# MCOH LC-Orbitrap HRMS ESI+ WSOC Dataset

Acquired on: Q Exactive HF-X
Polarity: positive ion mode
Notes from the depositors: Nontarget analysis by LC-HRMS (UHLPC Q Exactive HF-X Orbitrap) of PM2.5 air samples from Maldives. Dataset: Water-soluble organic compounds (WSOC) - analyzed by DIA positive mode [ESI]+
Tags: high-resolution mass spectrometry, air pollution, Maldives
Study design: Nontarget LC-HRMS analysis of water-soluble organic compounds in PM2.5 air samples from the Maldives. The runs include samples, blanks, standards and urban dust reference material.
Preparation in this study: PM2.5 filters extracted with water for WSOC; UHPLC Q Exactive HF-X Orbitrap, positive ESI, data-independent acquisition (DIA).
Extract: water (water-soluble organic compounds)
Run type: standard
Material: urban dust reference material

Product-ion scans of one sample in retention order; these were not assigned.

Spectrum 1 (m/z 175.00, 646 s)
50.015/199
51.023/513
53.039/258
63.023/417
65.039/517
67.054/206
75.025/214
77.041/436
79.059/318
81.077/224
89.045/550
91.059/729
93.074/303
95.053/394
95.090/208
103.057/316
105.046/216
105.071/436
107.074/183
107.087/262
115.054/380
116.050/999
119.086/248
128.050/239
128.062/174
129.070/206
130.065/204
132.081/192
134.060/956
144.081/262
146.060/723
146.096/243
152.107/173
160.039/879
160.076/374
164.107/340

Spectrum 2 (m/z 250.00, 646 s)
51.023/190
53.039/386
55.018/143
55.055/228
59.061/489
65.039/522
67.054/246
77.041/454
79.059/446
81.077/232
89.045/314
91.059/999
93.074/223
95.053/450
95.090/195
102.049/165
103.057/267
105.046/275
105.071/263
107.087/226
115.054/816
117.057/179
117.070/149
119.086/177
121.101/171
128.062/472
129.070/165
130.065/194
133.101/149
141.070/147
144.081/219
145.101/153
152.062/193
160.076/258
161.060/208
165.070/159

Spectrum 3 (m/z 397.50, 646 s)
53.039/43
55.018/41
55.055/90
59.061/999
65.039/47
67.054/84
69.034/27
69.070/49
70.065/28
71.049/27
77.041/61
79.059/129
81.077/65
83.057/38
89.066/38
91.059/192
93.074/54
95.054/56
95.090/41
103.057/52
103.078/96
105.071/87
107.087/30
114.091/33
115.054/98
116.143/63
117.070/39
119.086/31
128.062/67
129.070/41
130.065/29
141.070/36
144.081/28
147.102/52
152.062/38
165.070/51

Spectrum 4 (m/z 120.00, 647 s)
50.015/248
51.023/310
53.003/111
53.039/264
55.018/138
55.055/406
57.070/245
59.049/351
60.045/227
63.023/131
65.039/321
67.054/385
69.045/267
69.070/151
74.015/324
75.025/311
77.041/132
79.059/501
81.077/267
82.060/344
91.059/999
93.074/282
95.053/282
95.065/165
95.090/121
96.049/193
96.073/239
98.988/123
100.079/112
103.057/401
105.046/205
105.071/302
109.052/123
110.060/154
115.054/124
116.050/165

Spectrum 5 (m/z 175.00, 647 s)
50.015/258
51.023/636
53.039/330
55.055/208
63.023/481
65.039/636
67.054/263
75.025/264
77.041/486
79.059/392
81.077/293
89.045/620
91.059/842
93.074/348
95.053/440
95.090/231
103.057/366
105.046/296
105.071/525
107.074/366
107.087/318
115.054/439
116.049/999
119.086/294
128.049/328
129.070/227
130.065/245
134.060/964
134.096/217
144.081/273
146.060/848
146.096/321
152.107/201
160.039/903
160.076/396
164.107/597

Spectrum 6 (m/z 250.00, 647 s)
51.023/202
53.039/419
55.055/247
59.061/465
65.039/551
67.054/253
77.041/498
79.059/443
81.077/231
89.045/319
91.059/999
93.074/218
94.069/140
95.053/452
95.090/212
102.049/151
103.057/262
105.046/264
105.071/276
107.087/188
109.065/140
115.054/849
117.057/180
119.086/192
121.101/150
128.062/501
129.070/152
130.065/198
133.101/149
141.070/150
144.081/206
145.101/146
152.062/220
160.076/231
161.060/181
165.070/145

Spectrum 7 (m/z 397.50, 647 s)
53.039/43
55.018/42
55.055/84
59.049/133
59.061/999
65.039/42
67.054/77
69.070/44
70.065/26
77.041/56
79.059/122
81.077/60
83.057/38
89.066/43
91.059/176
93.074/53
95.053/53
95.090/33
96.085/26
103.057/50
103.078/95
105.071/72
107.087/28
114.091/38
115.054/87
116.143/57
117.070/37
119.086/29
128.062/64
129.070/38
130.065/28
141.070/31
146.060/27
147.102/64
152.062/32
165.070/44

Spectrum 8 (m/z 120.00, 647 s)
50.015/298
51.023/394
53.003/172
53.039/286
55.018/120
55.055/436
57.070/250
59.049/356
60.045/262
63.023/166
65.039/399
67.054/408
69.045/260
69.070/165
74.015/422
75.025/388
77.041/132
79.059/506
81.077/254
82.060/409
91.059/999
93.074/287
95.053/330
95.065/173
95.090/136
96.049/238
96.073/211
98.988/131
100.079/153
103.057/377
105.046/203
105.071/364
109.052/189
110.060/175
115.054/151
116.050/161

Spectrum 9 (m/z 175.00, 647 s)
50.015/299
51.023/735
53.039/428
55.055/243
63.023/555
65.039/787
67.054/280
75.025/316
77.041/678
79.059/495
81.077/344
89.045/686
91.059/999
93.074/410
95.053/543
95.090/293
103.057/402
105.046/343
105.071/617
107.074/629
107.087/369
115.054/504
116.050/961
119.086/289
128.050/401
128.062/248
129.070/269
130.065/294
134.060/900
134.096/272
144.081/295
146.060/936
146.096/389
160.039/853
160.076/496
164.107/951

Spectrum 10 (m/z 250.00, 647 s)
51.023/184
53.039/356
55.055/226
59.061/393
65.039/528
67.054/224
77.041/457
79.059/433
81.077/227
89.045/312
91.059/999
93.074/212
95.053/441
95.090/194
102.049/156
103.057/271
105.046/273
105.071/290
107.087/210
115.054/877
117.057/182
117.070/149
119.086/179
121.101/170
128.062/492
129.070/153
130.065/203
133.101/151
139.054/149
141.070/155
144.081/205
145.101/150
152.062/239
160.076/224
161.060/166
165.070/175

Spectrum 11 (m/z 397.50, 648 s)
53.039/43
55.018/42
55.055/90
59.061/999
65.039/48
67.054/85
69.070/56
77.041/66
79.059/134
81.077/71
83.057/39
89.066/44
91.059/211
93.074/60
95.054/58
95.090/42
96.085/33
97.068/31
103.057/56
103.078/92
105.071/86
107.087/33
114.091/48
115.054/106
116.143/49
117.070/41
119.086/34
128.062/77
129.070/46
141.070/36
144.081/31
146.060/30
147.102/68
152.062/40
165.070/55
178.078/30

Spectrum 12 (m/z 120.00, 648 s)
50.015/304
51.023/396
53.003/142
53.039/291
55.018/133
55.055/438
57.070/200
58.065/117
59.049/299
60.045/250
63.023/151
65.039/395
67.054/420
69.045/242
69.070/200
74.015/373
75.025/379
77.041/138
79.059/450
81.077/263
82.060/465
91.059/999
93.074/282
95.053/296
95.065/133
95.090/145
96.049/209
96.073/222
98.988/159
100.079/115
103.057/375
105.046/214
105.071/356
109.052/224
110.060/161
115.054/133
